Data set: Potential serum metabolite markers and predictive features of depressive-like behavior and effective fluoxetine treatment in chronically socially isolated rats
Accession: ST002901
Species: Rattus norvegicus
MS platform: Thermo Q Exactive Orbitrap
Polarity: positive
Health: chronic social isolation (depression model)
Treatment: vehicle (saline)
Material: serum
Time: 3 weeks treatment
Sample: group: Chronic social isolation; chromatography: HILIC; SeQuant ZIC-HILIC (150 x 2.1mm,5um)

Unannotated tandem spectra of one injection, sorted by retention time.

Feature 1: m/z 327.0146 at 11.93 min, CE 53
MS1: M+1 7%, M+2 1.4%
-----
62.9822 = 4.5
173.0303 = 10.5
191.0410 = 100.0
259.0285 = 2.8
-----

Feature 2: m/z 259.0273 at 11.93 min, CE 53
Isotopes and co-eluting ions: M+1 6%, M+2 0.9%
-----
61.0866 = 2.0
62.9821 = 6.0
91.9493 = 3.6
91.9544 = 2.4
152.8508 = 2.6
173.0307 = 7.1
191.0409 = 100.0
-----

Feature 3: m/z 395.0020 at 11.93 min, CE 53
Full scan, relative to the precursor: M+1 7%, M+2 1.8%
-----
62.9821 = 6.1
91.9500 = 3.0
173.0300 = 12.5
191.0410 = 100.0
213.0230 = 2.3
259.0284 = 3.7
281.0105 = 3.3
327.0162 = 35.1
-----

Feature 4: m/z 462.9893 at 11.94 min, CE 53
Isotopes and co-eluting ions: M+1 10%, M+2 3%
-----
62.9821 = 6.3
173.0302 = 9.9
191.0409 = 100.0
327.0163 = 44.8
395.0034 = 2.7
-----

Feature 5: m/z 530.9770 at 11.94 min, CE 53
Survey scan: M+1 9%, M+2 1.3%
-----
62.9822 = 7.1
173.0306 = 8.0
191.0410 = 100.0
213.0229 = 3.7
231.0340 = 4.7
327.0164 = 18.3
395.0034 = 13.5
462.9912 = 9.7
484.9722 = 4.5
530.9778 = 3.2
-----

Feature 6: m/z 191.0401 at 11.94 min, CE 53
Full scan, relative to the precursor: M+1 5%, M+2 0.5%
-----
56.9214 = 46.4
62.9821 = 97.2
68.9695 = 50.9
70.0655 = 100.0
82.9710 = 52.0
151.0484 = 78.8
167.1015 = 54.0
-----

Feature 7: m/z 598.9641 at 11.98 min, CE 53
-----
175.0216 = 55.7
187.0070 = 56.1
191.0410 = 100.0
570.9031 = 58.0
-----

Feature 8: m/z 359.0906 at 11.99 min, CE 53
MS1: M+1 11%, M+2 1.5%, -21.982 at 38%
-----
62.9821 = 5.2
173.0304 = 13.5
191.0410 = 100.0
359.0924 = 49.5
-----

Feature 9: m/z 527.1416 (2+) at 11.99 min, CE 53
-----
173.0302 = 5.5
191.0409 = 100.0
359.0922 = 3.2
527.1443 = 54.1
-----

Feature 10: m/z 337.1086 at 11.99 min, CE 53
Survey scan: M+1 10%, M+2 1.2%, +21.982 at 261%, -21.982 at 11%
-----
62.9821 = 5.7
127.9803 = 3.5
173.0298 = 13.2
191.0408 = 100.0
-----

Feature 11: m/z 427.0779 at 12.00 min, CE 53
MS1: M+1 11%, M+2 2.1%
-----
62.9821 = 6.5
91.9522 = 2.6
173.0307 = 10.3
191.0409 = 100.0
359.0924 = 30.2
381.0746 = 12.3
427.0798 = 21.4
-----

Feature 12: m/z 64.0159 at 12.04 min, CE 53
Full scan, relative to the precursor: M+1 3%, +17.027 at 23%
-----
62.4328 = 100.0
-----

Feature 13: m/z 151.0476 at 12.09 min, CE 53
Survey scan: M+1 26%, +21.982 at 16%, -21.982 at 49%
-----
51.0315 = 74.8
65.7912 = 94.8
68.7771 = 88.0
69.6946 = 87.6
80.7311 = 93.6
91.9511 = 98.6
100.0183 = 100.0
104.8300 = 91.2
-----

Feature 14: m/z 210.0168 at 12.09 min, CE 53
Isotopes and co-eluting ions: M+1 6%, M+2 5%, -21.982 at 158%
-----
91.9519 = 9.3
117.9880 = 38.8
146.0194 = 100.0
151.0484 = 16.9
152.0324 = 25.2
169.0590 = 29.5
187.9888 = 10.2
210.0176 = 48.0
-----

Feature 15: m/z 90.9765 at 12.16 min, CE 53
-----
51.6452 = 77.5
59.2103 = 81.8
73.8046 = 100.0
-----

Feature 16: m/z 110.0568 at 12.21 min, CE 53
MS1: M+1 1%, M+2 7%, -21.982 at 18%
-----
63.0486 = 100.0
92.0468 = 12.0
110.0599 = 4.3
-----

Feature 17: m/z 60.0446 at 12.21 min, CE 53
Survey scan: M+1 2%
-----
60.0449 = 100.0
60.0561 = 39.9
60.0812 = 6.1
-----

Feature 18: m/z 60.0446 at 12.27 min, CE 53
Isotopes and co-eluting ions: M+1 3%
-----
59.0559 = 100.0
-----

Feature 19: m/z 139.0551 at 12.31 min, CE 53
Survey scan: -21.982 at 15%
-----
54.0221 = 10.4
77.0277 = 100.0
92.0467 = 46.4
-----

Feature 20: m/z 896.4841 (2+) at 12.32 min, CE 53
-----
130.0650 = 16.4
132.0803 = 6.8
159.0918 = 6.1
173.1291 = 5.6
181.0976 = 10.6
287.1515 = 10.1
823.6865 = 6.1
896.4888 = 100.0
1001.5800 = 6.5
1288.5380 = 6.7
-----

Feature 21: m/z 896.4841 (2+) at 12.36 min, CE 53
-----
130.0651 = 46.3
132.0806 = 29.7
217.1344 = 29.6
277.7836 = 25.5
287.1507 = 34.2
381.7147 = 30.0
436.9239 = 29.6
830.3468 = 33.7
896.4902 = 100.0
1073.6044 = 36.4
-----

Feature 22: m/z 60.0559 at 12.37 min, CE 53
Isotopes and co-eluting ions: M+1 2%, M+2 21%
-----
60.0449 = 12.9
60.0561 = 100.0
60.0813 = 12.8
-----

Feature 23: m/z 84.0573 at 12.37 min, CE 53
-----
56.0501 = 100.0
65.0265 = 11.2
74.0744 = 13.0
78.0454 = 12.6
-----

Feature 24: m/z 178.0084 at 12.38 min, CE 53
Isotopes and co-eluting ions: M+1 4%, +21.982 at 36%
-----
52.2737 = 80.3
62.6734 = 82.3
68.0983 = 86.1
69.7460 = 100.0
77.8665 = 88.2
150.1024 = 88.4
-----

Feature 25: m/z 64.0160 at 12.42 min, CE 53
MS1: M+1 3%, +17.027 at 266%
-----
51.6891 = 49.8
53.5242 = 52.9
53.5332 = 52.2
54.9286 = 49.4
64.0185 = 100.0
-----

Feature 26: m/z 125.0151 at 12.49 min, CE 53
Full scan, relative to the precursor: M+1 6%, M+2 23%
-----
53.0788 = 16.9
84.0450 = 33.9
84.0811 = 16.8
89.0388 = 22.9
109.0765 = 23.9
125.0160 = 100.0
-----

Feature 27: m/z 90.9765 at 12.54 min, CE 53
-----
54.4499 = 58.6
71.5372 = 63.4
72.9665 = 66.3
73.0845 = 100.0
-----

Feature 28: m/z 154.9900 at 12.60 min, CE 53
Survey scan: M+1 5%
-----
70.2215 = 54.9
72.9375 = 100.0
74.4696 = 53.9
82.4140 = 53.0
151.2129 = 62.2
-----

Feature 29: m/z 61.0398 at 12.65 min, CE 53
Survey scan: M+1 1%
-----
57.9671 = 1.7
61.0401 = 100.0
-----

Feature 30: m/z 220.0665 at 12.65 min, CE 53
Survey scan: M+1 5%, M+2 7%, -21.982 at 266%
-----
55.9350 = 87.3
56.9988 = 43.1
104.9261 = 48.2
125.0155 = 100.0
128.0622 = 72.9
149.0155 = 59.2
163.0314 = 85.3
220.0684 = 82.4
-----
